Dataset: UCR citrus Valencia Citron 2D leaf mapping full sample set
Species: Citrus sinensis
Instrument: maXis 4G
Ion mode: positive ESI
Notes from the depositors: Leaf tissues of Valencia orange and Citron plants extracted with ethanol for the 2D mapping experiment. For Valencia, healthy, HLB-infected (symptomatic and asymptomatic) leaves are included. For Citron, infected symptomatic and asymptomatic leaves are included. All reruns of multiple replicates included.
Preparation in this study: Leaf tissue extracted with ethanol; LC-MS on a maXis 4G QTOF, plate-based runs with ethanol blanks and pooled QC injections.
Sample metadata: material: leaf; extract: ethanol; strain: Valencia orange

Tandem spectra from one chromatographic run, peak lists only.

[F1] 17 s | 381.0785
- 97.0246   113
- 116.0661   122
- 178.0185   113
- 188.0156   122
- 203.0572   134
- 319.0034   63
- 377.0376   63
- 381.0756   999

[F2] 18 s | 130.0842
- 84.0790   378
- 85.0299   106
- 85.0606   86
- 108.9632   63
- 130.0853   999

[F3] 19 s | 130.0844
- 84.0442   61
- 84.0767   307
- 98.9712   99
- 113.0208   74
- 130.0852   999

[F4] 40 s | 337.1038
- 158.0740   114
- 191.0286   157
- 212.9981   90
- 228.9583   98
- 253.9183   141
- 277.9693   90
- 313.0139   114
- 321.9592   106
- 326.8663   114
- 337.1017   999

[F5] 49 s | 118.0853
- 94.9251   81
- 115.5030   110
- 118.0847   999

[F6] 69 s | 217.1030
- 105.0316   90
- 153.1233   112
- 158.9610   126
- 171.0533   101
- 174.9864   94
- 175.9703   97
- 176.9882   112
- 192.9959   115
- 202.0230   87
- 217.1038   999

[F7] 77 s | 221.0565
- 87.0409   69
- 120.0746   46
- 160.9423   57
- 175.1077   44
- 185.0777   178
- 186.0879   317
- 186.1140   41
- 189.0729   42
- 197.0139   54
- 221.0588   999

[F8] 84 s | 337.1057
- 122.0705   122
- 215.0638   97
- 218.9599   88
- 225.9128   92
- 257.9587   88
- 285.2632   130
- 328.8838   206
- 330.8783   113
- 331.3382   101
- 337.1037   999

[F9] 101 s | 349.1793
- 136.0518   102
- 145.0287   132
- 177.0540   275
- 177.1322   87
- 248.9090   80
- 311.1518   95
- 313.0523   80
- 322.1665   100
- 325.0556   107
- 349.1823   999

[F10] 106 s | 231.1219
- 98.9715   118
- 105.0300   92
- 107.0650   107
- 141.0022   92
- 158.0672   95
- 177.0541   121
- 201.1236   118
- 203.0873   121
- 227.9444   121
- 231.1201   999

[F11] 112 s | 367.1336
- 85.0623   120
- 169.1246   131
- 184.1324   105
- 230.0190   113
- 260.0706   105
- 263.1243   710
- 305.1341   128
- 337.0961   128
- 357.8638   116
- 367.1331   999

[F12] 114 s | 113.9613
- 74.9707   100
- 89.0005   118
- 90.9454   144
- 100.0191   161
- 100.9385   209
- 108.9584   113
- 110.8847   79
- 113.9618   999

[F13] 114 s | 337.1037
- 119.0524   126
- 177.0493   293
- 179.0006   141
- 255.1556   136
- 268.0159   141
- 277.0516   146
- 294.9856   141
- 315.1041   121
- 320.9044   121
- 337.1012   999

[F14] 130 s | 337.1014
- 123.9450   102
- 178.0594   77
- 180.0054   112
- 188.9712   112
- 192.0204   77
- 199.0533   115
- 260.0007   80
- 269.9710   80
- 298.9761   80
- 337.1010   999

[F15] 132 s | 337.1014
- 85.0297   94
- 224.1070   80
- 239.0388   91
- 285.1671   121
- 310.1761   88
- 319.1010   85
- 320.9737   91
- 326.9391   85
- 334.1199   82
- 337.1015   999

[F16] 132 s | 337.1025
- 125.0271   106
- 148.1172   96
- 202.9863   83
- 233.0285   83
- 255.1345   93
- 268.8525   93
- 289.2411   89
- 309.1235   86
- 310.1195   109
- 337.1024   999

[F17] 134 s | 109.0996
- 77.0201   40
- 77.9973   148
- 86.0074   49
- 87.0021   999
- 88.0001   37
- 90.0043   49
- 95.0078   35
- 96.0076   426
- 105.0120   37
- 109.0997   417

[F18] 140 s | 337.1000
- 149.0578   194
- 177.0536   104
- 182.9941   84
- 201.1186   90
- 270.1241   84
- 277.9156   104
- 291.9721   87
- 304.9511   90
- 335.1057   87
- 337.1013   999

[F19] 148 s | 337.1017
- 169.0135   84
- 208.0955   91
- 246.9584   109
- 260.0435   84
- 282.9601   84
- 289.1007   122
- 297.9210   66
- 321.0401   84
- 331.1148   100
- 337.1039   999

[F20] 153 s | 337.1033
- 177.0462   113
- 199.0159   109
- 215.0269   141
- 229.0936   109
- 244.0950   124
- 263.0373   117
- 275.9855   102
- 279.9751   124
- 282.9695   113
- 337.1004   999

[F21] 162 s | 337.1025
- 83.0471   111
- 175.0732   94
- 221.0495   130
- 274.0341   101
- 312.8567   101
- 314.0724   140
- 318.0647   111
- 318.9026   111
- 326.0849   98
- 337.1023   999

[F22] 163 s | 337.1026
- 180.9788   108
- 184.0738   98
- 209.9559   105
- 251.0187   101
- 258.0915   98
- 260.9055   98
- 264.0109   98
- 283.7226   98
- 306.0855   91
- 337.1041   999

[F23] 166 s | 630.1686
- 153.0152   377
- 177.0529   203
- 303.0862   999
- 304.0885   178
- 331.0992   192
- 359.0425   226
- 377.0562   213
- 465.1421   233
- 476.1154   750
- 630.1672   281

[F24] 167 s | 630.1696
- 129.0518   354
- 153.0122   309
- 177.0509   436
- 303.0865   999
- 325.0688   369
- 331.0928   269
- 413.1224   209
- 465.1424   249
- 476.1104   526
- 630.1629   346

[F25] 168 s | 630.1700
- 85.0275   294
- 129.0495   343
- 301.0692   251
- 303.0850   999
- 304.0865   595
- 331.1035   349
- 377.0582   337
- 465.1357   221
- 475.0959   227
- 476.1148   779

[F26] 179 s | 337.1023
- 83.0453   85
- 177.0537   188
- 211.9398   80
- 223.0591   88
- 300.6970   102
- 306.1180   128
- 317.0620   114
- 327.0845   77
- 329.0499   80
- 337.1027   999

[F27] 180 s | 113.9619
- 90.9263   40
- 90.9474   203
- 100.9449   40
- 108.9548   148
- 113.9608   999

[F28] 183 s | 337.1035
- 146.0461   179
- 165.0389   145
- 210.9692   131
- 242.9804   170
- 264.9534   131
- 308.9072   160
- 316.9265   165
- 325.1377   155
- 335.2120   175
- 337.1020   999

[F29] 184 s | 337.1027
- 171.1099   127
- 177.0498   112
- 208.9673   116
- 267.0957   109
- 272.1318   134
- 281.0220   116
- 305.3801   119
- 314.9419   170
- 324.9454   152
- 337.1015   999

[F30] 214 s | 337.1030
- 177.0558   185
- 207.0796   116
- 223.1333   124
- 265.8942   108
- 282.9664   116
- 298.1110   128
- 301.1439   124
- 310.1666   128
- 315.0469   128
- 337.1065   999

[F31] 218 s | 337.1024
- 121.0152   129
- 177.0551   109
- 229.0412   105
- 242.9476   191
- 243.0354   117
- 245.0443   140
- 249.9523   121
- 291.9088   121
- 316.2376   156
- 337.1028   999

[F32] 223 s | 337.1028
- 184.0020   100
- 210.0897   96
- 233.0464   96
- 271.9568   107
- 272.9173   93
- 288.0521   100
- 309.2017   121
- 310.9480   124
- 328.0882   96
- 337.1031   999

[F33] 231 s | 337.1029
- 101.0597   94
- 135.0774   74
- 206.9912   70
- 208.9363   70
- 215.9818   74
- 266.9464   107
- 289.8935   164
- 303.1019   84
- 312.9700   70
- 337.1025   999

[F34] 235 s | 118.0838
- 100.0854   73
- 118.0845   999

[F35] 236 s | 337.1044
- 207.9054   145
- 215.0937   158
- 247.9831   174
- 248.9858   137
- 265.1557   120
- 306.0227   124
- 306.9618   133
- 312.9926   137
- 332.8945   124
- 337.1038   999

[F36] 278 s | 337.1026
- 160.9695   93
- 173.9820   86
- 198.9362   73
- 210.9169   83
- 212.9132   96
- 223.9289   89
- 241.9597   89
- 271.1118   99
- 318.2707   89
- 337.1038   999

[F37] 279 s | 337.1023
- 98.9694   100
- 116.0032   86
- 143.9976   89
- 165.0216   89
- 221.0232   93
- 273.0815   86
- 273.9226   93
- 296.9468   82
- 313.2120   100
- 337.1032   999

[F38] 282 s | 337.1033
- 167.0038   112
- 200.9111   133
- 201.1342   116
- 248.9859   100
- 252.9208   104
- 259.9315   129
- 270.0808   108
- 282.8592   120
- 334.8963   133
- 337.1019   999

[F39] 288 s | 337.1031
- 89.0574   62
- 200.0617   79
- 230.0723   82
- 235.0444   72
- 249.9342   82
- 250.8573   69
- 258.0377   79
- 266.9146   72
- 310.9333   55
- 337.1034   999

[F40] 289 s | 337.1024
- 111.0136   85
- 177.0533   92
- 192.7825   102
- 239.1245   126
- 268.9914   92
- 295.9388   89
- 300.9306   99
- 322.9604   92
- 325.1586   89
- 337.1055   999

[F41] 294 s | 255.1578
- 129.0480   102
- 132.0018   118
- 163.1447   122
- 173.9565   106
- 191.1541   118
- 193.1733   154
- 195.1343   999
- 228.0456   207
- 228.9931   146
- 244.2932   114

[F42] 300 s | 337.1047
- 141.0907   124
- 169.9980   112
- 201.0950   173
- 211.0226   108
- 217.0405   124
- 232.9682   108
- 262.9639   112
- 277.9827   112
- 324.8762   169
- 337.1029   999

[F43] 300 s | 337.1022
- 211.0928   121
- 220.9975   111
- 238.9784   97
- 241.0146   97
- 272.9216   111
- 276.1526   107
- 277.9012   156
- 298.0883   114
- 315.8786   124
- 337.1012   999

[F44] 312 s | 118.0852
- 85.9846   145
- 98.9832   98
- 108.5354   126
- 118.0838   999

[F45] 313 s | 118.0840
- 98.9705   47
- 100.0725   74
- 118.0838   999

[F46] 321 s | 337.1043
- 165.0011   123
- 177.0532   109
- 192.9515   100
- 234.1693   118
- 266.0492   109
- 279.9198   109
- 295.1893   95
- 312.8606   114
- 330.8501   100
- 337.1045   999

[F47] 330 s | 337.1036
- 149.0592   92
- 186.0502   116
- 214.8925   96
- 256.8882   112
- 301.1133   124
- 315.1345   92
- 321.9404   96
- 335.1771   88
- 335.2145   132
- 337.1046   999

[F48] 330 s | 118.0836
- 76.9285   83
- 92.0043   162
- 118.0856   999

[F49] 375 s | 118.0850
- 75.9433   117
- 93.0314   48
- 118.0832   999

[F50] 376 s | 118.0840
- 76.9243   129
- 113.9600   110
- 118.0839   999

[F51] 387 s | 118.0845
- 117.9410   94
- 118.0845   999

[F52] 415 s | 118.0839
- 74.9514   66
- 76.9283   59
- 94.0154   125
- 118.0815   999

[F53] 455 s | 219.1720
- 82.0257   100
- 97.9886   100
- 137.0946   91
- 152.9790   110
- 158.0121   94
- 159.9935   125
- 177.0166   72
- 203.1322   106
- 206.9342   81
- 219.1722   999

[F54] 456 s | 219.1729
- 107.0777   84
- 117.9663   70
- 143.0339   97
- 172.1755   104
- 173.9895   207
- 180.9225   80
- 180.9740   80
- 204.0253   80
- 206.0705   74
- 219.1709   999

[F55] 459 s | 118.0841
- 87.9290   84
- 88.0415   54
- 88.0685   74
- 88.1051   84
- 98.9733   79
- 103.0140   133
- 118.0848   999

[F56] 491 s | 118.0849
- 76.9355   77
- 118.0850   999

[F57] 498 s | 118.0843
- 105.5393   67
- 107.5142   104
- 111.9634   77
- 118.0834   999

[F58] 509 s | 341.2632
- 283.0873   126
- 288.0264   69
- 295.9142   98
- 341.2673   999

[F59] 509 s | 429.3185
- 148.8967   45
- 189.0915   57
- 247.0922   71
- 288.9105   33
- 336.8609   47
- 342.9439   74
- 370.2563   64
- 401.8011   66
- 413.2325   78
- 429.3203   999

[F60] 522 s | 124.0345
- 123.0417   129
- 123.9591   259
- 124.0350   219
- 124.0851   999
